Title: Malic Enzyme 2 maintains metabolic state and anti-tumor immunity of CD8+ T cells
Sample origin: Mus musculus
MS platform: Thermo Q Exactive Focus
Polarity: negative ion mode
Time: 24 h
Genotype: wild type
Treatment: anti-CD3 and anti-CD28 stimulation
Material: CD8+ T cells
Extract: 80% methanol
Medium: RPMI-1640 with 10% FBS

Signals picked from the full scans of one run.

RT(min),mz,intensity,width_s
8.88,89.024,1.1e7,4
8.88,112.986,3.4e6,6
8.91,89.025,1.2e7,8
8.91,202.988,4.9e6,49
8.96,89.025,1.2e7,5
8.99,112.986,3.5e6,8
8.99,530.111,3.2e6,13
9.03,89.024,1.8e7,5
9.05,89.025,2.3e7,5
9.13,89.025,4.1e7,4
9.13,112.986,3.3e6,8
9.14,89.025,5.1e7,7
9.14,114.936,2.6e6,35
9.19,174.002,2.5e6,11
9.20,174.956,4.9e6,42
9.22,89.025,7.1e7,6
9.25,89.025,7.1e7,3
9.28,89.025,8.3e7,5
9.28,188.972,7.7e6,56
9.29,187.042,7.5e6,12
9.29,201.038,5.8e6,16
9.31,89.025,8.4e7,6
9.31,174.002,2.4e6,12
9.34,307.113,2.9e6,13
9.39,89.025,4.2e7,8
9.40,218.104,4.1e6,14
9.42,202.988,9.9e6,16
9.42,128.036,5.6e6,4
9.42,127.001,3.6e6,4
9.46,217.004,1.4e7,6
9.46,128.036,1.0e7,4
9.49,127.002,3.8e6,10
9.51,89.025,1.2e7,11
9.51,201.026,3.8e6,21
9.52,114.936,3.2e6,19
9.54,128.036,2.7e7,8
9.57,114.937,2.9e6,6
9.63,255.233,1.0e7,315
9.63,283.265,6.3e6,310
9.64,124.008,8.6e6,7
